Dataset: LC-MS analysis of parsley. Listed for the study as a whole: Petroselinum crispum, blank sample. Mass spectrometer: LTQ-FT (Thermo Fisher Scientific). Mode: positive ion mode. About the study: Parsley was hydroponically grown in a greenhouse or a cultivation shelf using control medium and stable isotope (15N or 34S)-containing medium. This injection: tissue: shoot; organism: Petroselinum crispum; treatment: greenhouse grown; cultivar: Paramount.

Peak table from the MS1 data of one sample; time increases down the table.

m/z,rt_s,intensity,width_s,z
1124.1149,4410,3.7e4,29,-
1122.3617,4412,3.8e4,26,-
677.3733,4412,3.8e4,16,1
1127.6384,4412,3.2e4,27,-
562.9526,4414,5.7e4,27,-
526.2080,4414,5.1e4,32,-
1120.6133,4414,4.2e4,27,-
736.6867,4414,2.9e4,33,-
843.0979,4416,7.4e4,26,-
964.8271,4416,5.9e4,27,-
614.7407,4416,5.8e4,26,-
750.2052,4416,5.8e4,26,-
959.6794,4416,5.4e4,24,-
612.6471,4416,5.2e4,26,-
962.2463,4416,5.0e4,29,-
967.4215,4416,5.0e4,29,-
517.7178,4416,5.0e4,26,-
516.9738,4416,5.0e4,27,-
480.4403,4416,5.0e4,10,-
560.3222,4416,4.2e4,26,-
748.6442,4416,4.2e4,24,-
481.1345,4416,4.0e4,27,-
561.1963,4416,3.7e4,29,-
518.8377,4416,3.5e4,31,-
850.0012,4416,3.3e4,27,-
847.0681,4416,3.3e4,27,-
518.4639,4416,3.2e4,26,-
846.0721,4416,3.2e4,26,-
675.7509,4416,3.0e4,27,-
839.1649,4416,3.0e4,26,-
610.5675,4416,2.9e4,26,-
409.2651,4416,2.8e4,26,-
845.0784,4416,2.7e4,27,-
581.5879,4418,8.4e4,14,-
526.1983,4418,7.7e4,14,-
650.0053,4418,7.5e4,16,-
480.4474,4418,5.9e4,22,-
613.8974,4418,5.8e4,14,-
690.6310,4418,5.4e4,22,-
736.6716,4418,5.2e4,22,-
1381.2153,4418,4.8e4,27,-
552.5091,4418,4.6e4,14,-
1104.9863,4418,4.4e4,22,-
747.0894,4418,4.3e4,27,-
519.2122,4418,4.2e4,27,1
677.0224,4418,4.0e4,26,-
562.0730,4418,3.7e4,26,-
442.0121,4418,3.7e4,18,-
812.4846,4418,3.6e4,20,1
673.2219,4418,3.4e4,24,-
1004.5385,4418,3.1e4,27,-
409.2701,4418,2.8e4,27,-
789.2882,4418,2.8e4,22,-
381.0456,4418,2.8e4,22,-
581.5721,4420,3.4e4,14,-
650.0188,4424,5.2e4,35,-
476.2768,4424,3.9e4,16,-
511.2586,4424,2.9e4,23,-
526.2148,4426,2.9e4,12,-
649.9965,4428,3.6e4,16,-
266.2325,4428,2.8e4,20,1
768.4583,4436,8.2e4,18,1
183.0857,4444,3.7e4,45,1
277.1796,4455,4.0e4,21,-
183.0861,4464,4.1e4,73,-
504.3164,4466,5.8e4,20,1
183.0864,4477,4.2e4,8,1
601.3432,4483,3.1e4,21,1
183.0859,4492,4.2e4,69,-
476.2767,4496,1.2e5,17,1
557.3168,4505,3.1e4,21,1
183.0863,4509,4.1e4,46,1
518.3237,4524,6.1e4,18,1
513.2907,4526,3.6e4,22,1
549.3252,4526,3.2e4,24,-
334.1283,4538,4.1e4,21,1
581.5807,4540,5.6e4,21,-
613.8893,4540,3.9e4,21,-
603.1858,4540,3.4e4,17,1
552.5017,4540,2.8e4,21,-
287.0831,4542,5.5e4,8,-
526.1904,4542,5.3e4,17,-
592.1486,4542,4.8e4,22,1
480.4361,4542,4.0e4,24,-
1381.1992,4542,3.5e4,14,-
690.6220,4542,3.4e4,20,-
650.0137,4544,2.8e4,6,-
562.9529,4546,5.4e4,31,-
622.6333,4546,5.1e4,12,2
750.2055,4546,4.9e4,31,-
560.3215,4546,4.0e4,31,-
1120.6121,4546,4.0e4,27,-
328.1177,4546,3.8e4,22,-
1122.3609,4546,3.4e4,29,-
1124.1147,4546,3.4e4,29,-
1127.6398,4546,3.3e4,27,-
561.1960,4546,3.3e4,33,-
747.0887,4546,3.1e4,33,-
1125.8745,4546,3.0e4,27,-
526.1641,4546,2.9e4,22,-
